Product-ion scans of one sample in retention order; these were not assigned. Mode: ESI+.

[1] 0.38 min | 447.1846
dominant [50-100%]: [268.104,180.088,136.062]
minor [4-15%]: [269.107]
trace [0-4%]: [330.017,181.092,137.066]

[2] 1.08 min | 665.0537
dominant [50-100%]: [345.019,343.022]
major [15-50%]: [496.272]
minor [4-15%]: [552.328,536.483,495.265,440.207,439.203,397.219,384.144,373.780,346.025,344.026,54.058]

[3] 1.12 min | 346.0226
dominant [50-100%]: [346.022]
major [15-50%]: [102.091]
trace [0-4%]: [123.117]

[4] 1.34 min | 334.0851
dominant [50-100%]: [293.058,288.053,270.042]
major [15-50%]: [311.069]
minor [4-15%]: [334.086,299.036,294.063,289.056,287.034,270.990,252.031,176.984,158.974]
trace [0-4%]: [291.181]

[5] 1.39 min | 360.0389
dominant [50-100%]: [360.038]
minor [4-15%]: [272.081,257.089,216.123,214.108,116.107]
trace [0-4%]: [337.070,151.073,123.117,73.029]

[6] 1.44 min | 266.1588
dominant [50-100%]: [120.081]
minor [4-15%]: [205.081,168.078,139.039,121.084]
trace [0-4%]: [237.108,203.107,118.086,109.101,99.044,95.086,81.070,72.081,69.070]

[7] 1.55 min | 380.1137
dominant [50-100%]: [299.035,287.035]
major [15-50%]: [317.045]
minor [4-15%]: [335.055,300.038,288.038,269.025,257.025,245.025,190.086,130.065]
trace [0-4%]: [216.089,178.042,118.065]

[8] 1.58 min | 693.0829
dominant [50-100%]: [359.035,357.038]
major [15-50%]: [358.044]
trace [0-4%]: [437.110,384.269,360.039,356.994,320.858,167.051,156.041]

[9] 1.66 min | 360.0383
dominant [50-100%]: [360.038]
minor [4-15%]: [257.090,216.123,116.107]
trace [0-4%]: [272.081,123.117]

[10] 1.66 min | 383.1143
dominant [50-100%]: [301.031,289.032]
major [15-50%]: [319.040,303.029,302.035,290.036,259.022,151.073]
minor [4-15%]: [291.029,247.021,195.099,190.086,183.099,139.073]

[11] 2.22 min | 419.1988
dominant [50-100%]: [249.107]
major [15-50%]: [205.081]
minor [4-15%]: [419.200,250.110,237.107,193.081,161.055]
trace [0-4%]: [327.134,206.084]

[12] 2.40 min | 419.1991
dominant [50-100%]: [249.107]
major [15-50%]: [419.200,205.081]
minor [4-15%]: [250.110,237.107,193.081,161.055]
trace [0-4%]: [327.133,206.086]

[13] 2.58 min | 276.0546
dominant [50-100%]: [271.049,253.038,230.085,186.058]
minor [4-15%]: [276.055,259.060,257.081,235.028,231.066,211.028,209.049,201.999,201.043,174.004]

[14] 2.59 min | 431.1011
dominant [50-100%]: [271.049,253.038]
major [15-50%]: [431.101]
minor [4-15%]: [276.054,272.053,254.042,235.027]
trace [0-4%]: [294.065,227.059,214.107,209.048,201.043,197.081,183.033]

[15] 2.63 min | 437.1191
dominant [50-100%]: [259.056,241.045]
major [15-50%]: [437.118,197.081,136.062]
minor [4-15%]: [301.066,300.105,277.067,271.049,260.059,253.038,242.048,231.061,137.060]

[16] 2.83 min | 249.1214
dominant [50-100%]: [208.094]
major [15-50%]: [124.073,107.010]
minor [4-15%]: [209.098,166.086,162.091,125.021,120.081]
trace [0-4%]: [231.137,231.101,203.106,175.075,106.086,106.026]

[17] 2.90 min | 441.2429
dominant [50-100%]: [195.099,165.088,153.088]
major [15-50%]: [345.164,227.125,183.099,151.073]
minor [4-15%]: [409.216,215.126,196.102,181.083]
trace [0-4%]: [377.190,239.125,139.073]

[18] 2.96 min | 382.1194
dominant [50-100%]: [192.060,190.063]
minor [4-15%]: [193.063,191.066,135.997,134.000]
trace [0-4%]: [237.087,132.986,130.990,118.971,116.974,98.024,84.081,57.070]

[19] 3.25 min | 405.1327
dominant [50-100%]: [258.065]
major [15-50%]: [362.106,349.097,276.076]
minor [4-15%]: [386.202,363.114,348.090,281.081,259.069,246.155,240.054,197.048,113.060]
trace [0-4%]: [222.043]

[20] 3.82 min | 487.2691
dominant [50-100%]: [487.270]
major [15-50%]: [469.259,469.205,451.250,295.133,279.138,226.108,198.113,137.060,111.080,109.065,97.065,81.070,71.049]

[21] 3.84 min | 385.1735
dominant [50-100%]: [385.171,343.151]
major [15-50%]: [344.155,203.104]
minor [4-15%]: [163.037]
trace [0-4%]: [367.189,345.158,245.152,239.103,227.141,211.144,204.108,145.101,86.096]

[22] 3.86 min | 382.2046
dominant [50-100%]: [341.136]
major [15-50%]: [154.050]
minor [4-15%]: [382.204,342.139,210.113]
trace [0-4%]: [363.216,211.116,168.066,155.053,120.058,112.039]

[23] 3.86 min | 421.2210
dominant [50-100%]: [421.222]
major [15-50%]: [403.215,206.118]
minor [4-15%]: [404.218,403.173,385.164,290.139,224.128]
trace [0-4%]: [402.198,385.208,208.134,198.113,103.062,86.097]

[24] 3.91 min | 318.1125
dominant [50-100%]: [272.081]
major [15-50%]: [290.091,254.070]
minor [4-15%]: [301.143,295.096,273.084]
trace [0-4%]: [277.085,236.058,211.064,181.050,161.096,153.018,107.086,79.054]

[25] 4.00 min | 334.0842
dominant [50-100%]: [293.058,288.053,270.042]
major [15-50%]: [311.069]
minor [4-15%]: [334.085,317.138,294.061,289.055,271.045,252.031,158.974]
trace [0-4%]: [234.149,177.091,161.096]

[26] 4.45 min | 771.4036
dominant [50-100%]: [437.216]
minor [4-15%]: [438.219,401.194,357.178,196.095]
trace [0-4%]: [419.206,402.198,358.181,317.172,211.084,202.084]

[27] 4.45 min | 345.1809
dominant [50-100%]: [345.178,120.081]
major [15-50%]: [300.156,299.175,254.154]
minor [4-15%]: [327.196,317.185,282.149,232.097,201.164,187.148,145.101,138.128,109.101]

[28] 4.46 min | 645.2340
dominant [50-100%]: [448.129,392.066]
major [15-50%]: [336.004]
minor [4-15%]: [449.132,393.069,374.056,345.017,311.197,180.102]
trace [0-4%]: [419.091,350.056,334.995,278.982,134.096]

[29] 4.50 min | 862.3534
dominant [50-100%]: [448.129,392.066]
minor [4-15%]: [449.132,393.069,345.016,336.004]
trace [0-4%]: [665.250,622.195,489.155,437.216,391.059,374.056,350.055,309.090]

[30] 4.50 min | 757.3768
dominant [50-100%]: [437.216]
major [15-50%]: [438.219]
minor [4-15%]: [401.195,343.151]
trace [0-4%]: [419.206,409.220,344.155,203.104,163.037]

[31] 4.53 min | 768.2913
dominant [50-100%]: [571.186,438.219,437.216,391.071]
major [15-50%]: [572.189,448.129,439.227,431.139,392.069,374.082,356.070,353.155,352.152,307.014]

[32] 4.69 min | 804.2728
dominant [50-100%]: [448.129,392.066]
major [15-50%]: [449.132,439.232]
minor [4-15%]: [440.235,393.069,345.017,336.004]
trace [0-4%]: [446.134,419.132,390.191,387.185,374.056,330.170]

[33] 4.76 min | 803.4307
dominant [50-100%]: [439.231]
major [15-50%]: [440.234,387.189,345.178]
minor [4-15%]: [448.129,438.219,437.216,392.066,388.192,346.182,178.084]
trace [0-4%]: [441.237,403.210,327.167]

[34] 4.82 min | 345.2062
dominant [50-100%]: [345.202]
major [15-50%]: [328.064,327.195,309.184,224.000,201.164,191.070,187.148,145.101,109.101]
minor [4-15%]: [285.149,229.158,159.117,147.117]

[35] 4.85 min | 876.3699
dominant [50-100%]: [448.129,392.066]
minor [4-15%]: [449.132,393.069,345.017,336.004]
trace [0-4%]: [679.264,636.211,446.133,391.060,390.071,374.056,350.055,334.996]

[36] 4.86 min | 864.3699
dominant [50-100%]: [448.129,392.066]
major [15-50%]: [449.132,393.069]
minor [4-15%]: [667.266,622.233,604.223,469.155,345.017,336.004]
trace [0-4%]: [666.259,623.237,576.227,374.056]

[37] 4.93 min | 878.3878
dominant [50-100%]: [448.129,392.066]
major [15-50%]: [449.132]
minor [4-15%]: [681.280,453.247,393.069,345.016,336.004]
trace [0-4%]: [682.283,454.251,419.172,391.059,374.056,334.996]

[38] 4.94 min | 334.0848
dominant [50-100%]: [334.082,293.058,288.053,270.042]
major [15-50%]: [311.069]
minor [4-15%]: [294.061,293.993,289.056,271.045,252.031,158.974,157.050,149.132,111.044]

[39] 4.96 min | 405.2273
dominant [50-100%]: [405.222,327.195,187.148]
major [15-50%]: [387.216,361.164,309.185,301.143,147.117,145.101,109.101,107.086,81.070]
minor [4-15%]: [123.044,95.049]

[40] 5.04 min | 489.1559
dominant [50-100%]: [448.129,392.066]
major [15-50%]: [336.004]
minor [4-15%]: [449.132,393.069,374.056,350.055,345.016]
trace [0-4%]: [419.090,391.058,337.006,334.996,293.993,278.982]

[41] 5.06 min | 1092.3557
dominant [50-100%]: [448.129,392.066]
major [15-50%]: [336.004]
minor [4-15%]: [449.132,393.069,374.056,345.016]
trace [0-4%]: [447.136,446.133,419.090,390.071,350.055,334.996,278.982]

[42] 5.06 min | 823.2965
dominant [50-100%]: [448.129,392.066]
minor [4-15%]: [449.132,393.069,374.056,345.016,336.004]
trace [0-4%]: [489.156,419.090,391.060,390.071,350.056,334.995,278.982]

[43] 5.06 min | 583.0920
dominant [50-100%]: [583.092]
major [15-50%]: [509.020,315.065]
minor [4-15%]: [527.030,510.023,316.070]
trace [0-4%]: [526.024,488.019,453.008,405.005,403.997,388.002,386.994,287.070]

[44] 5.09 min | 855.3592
dominant [50-100%]: [439.228,438.225]
major [15-50%]: [614.228,569.194,448.129,440.231,392.067]
minor [4-15%]: [615.230,539.197,494.161,449.132,395.202,394.198,393.070]

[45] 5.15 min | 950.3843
dominant [50-100%]: [448.129,392.066]
major [15-50%]: [449.132]
minor [4-15%]: [717.259,520.154,407.139,393.069,336.004]
trace [0-4%]: [699.247,544.141,502.139,446.133,390.071,345.017]

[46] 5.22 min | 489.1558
dominant [50-100%]: [448.129,392.066]
major [15-50%]: [336.004]
minor [4-15%]: [449.132,393.069,374.056,345.016]
trace [0-4%]: [419.090,391.058,350.056,337.007,334.995,280.050,278.982]

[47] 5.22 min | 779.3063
dominant [50-100%]: [448.129,392.066]
major [15-50%]: [582.202]
minor [4-15%]: [449.132,393.069,374.056,345.016,336.004]
trace [0-4%]: [583.205,419.090,391.062,350.056,334.995,278.983]

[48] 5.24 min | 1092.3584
dominant [50-100%]: [448.129,392.066]
major [15-50%]: [336.004]
minor [4-15%]: [449.132,393.069,374.056,345.016]
trace [0-4%]: [446.133,419.090,391.068,390.071,350.055,334.995,278.982]

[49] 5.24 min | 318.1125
dominant [50-100%]: [272.081]
major [15-50%]: [295.096,290.091]
minor [4-15%]: [277.087,273.084,254.070]
trace [0-4%]: [318.114,313.107,291.095,278.051,236.058,229.074,134.096,129.055]

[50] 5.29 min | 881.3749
dominant [50-100%]: [622.233,448.129,392.066]
major [15-50%]: [684.269,623.236]
minor [4-15%]: [640.244,593.194,578.242,577.235,549.209,535.189,449.132,393.069,336.004]

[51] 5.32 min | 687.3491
dominant [50-100%]: [383.183]
major [15-50%]: [243.136]
minor [4-15%]: [384.186,163.037]
trace [0-4%]: [287.164,244.139]

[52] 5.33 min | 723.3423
dominant [50-100%]: [526.238,419.176]
major [15-50%]: [527.241]
minor [4-15%]: [420.178]
trace [0-4%]: [363.113,362.104,288.167,287.164,165.055]

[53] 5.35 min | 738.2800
dominant [50-100%]: [555.191,541.176]
major [15-50%]: [556.194,554.184,542.178,540.169,434.113,433.220,401.194,378.051,287.164]
minor [4-15%]: [406.163,405.159,165.055]

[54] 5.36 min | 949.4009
dominant [50-100%]: [555.191,448.129,392.067,287.164]
major [15-50%]: [419.176]
minor [4-15%]: [556.194,554.184,470.215,449.133,420.179,393.069,390.072,336.004,165.055]

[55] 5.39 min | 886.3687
dominant [50-100%]: [555.191]
major [15-50%]: [556.194,554.184]
minor [4-15%]: [582.274,526.189]
trace [0-4%]: [540.167,498.989,448.129,442.226,417.247,416.244,392.067,332.185,287.164]

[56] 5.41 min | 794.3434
dominant [50-100%]: [579.228,448.129,392.068,391.071]
major [15-50%]: [432.098,335.009,307.014]
minor [4-15%]: [597.239,580.231,449.132,409.082,393.069,363.076,336.005]

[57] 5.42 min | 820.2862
dominant [50-100%]: [448.129,392.066]
major [15-50%]: [449.132]
minor [4-15%]: [551.197,393.069,374.056,345.016,336.004]
trace [0-4%]: [552.200,489.156,419.090,391.059,350.056,334.995]

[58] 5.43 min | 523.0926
dominant [50-100%]: [523.093,467.030]
minor [4-15%]: [468.033,466.022,428.019,411.014,363.015,362.008]
trace [0-4%]: [505.107,424.011,402.039,397.025,346.013,345.005]

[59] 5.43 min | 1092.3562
dominant [50-100%]: [448.128,392.066]
major [15-50%]: [336.004]
minor [4-15%]: [449.131,393.069,374.056,345.016]
trace [0-4%]: [446.133,419.090,390.071,363.027,350.055,334.995,278.982]

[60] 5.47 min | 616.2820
dominant [50-100%]: [419.176]
minor [4-15%]: [588.373,420.179,360.226,310.173,301.188]
trace [0-4%]: [518.295,442.266,363.113,362.105,347.194,197.090,194.118,86.096]

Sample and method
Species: Alternaria
Mass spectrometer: Q Exactive
Preparation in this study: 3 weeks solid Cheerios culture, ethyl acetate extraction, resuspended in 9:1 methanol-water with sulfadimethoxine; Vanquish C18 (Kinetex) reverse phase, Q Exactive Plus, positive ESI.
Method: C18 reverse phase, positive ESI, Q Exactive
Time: 3 weeks
Extract: ethyl acetate
Material: fungal culture extract
Dataset: Chemical and Genetic Fungal Diversity
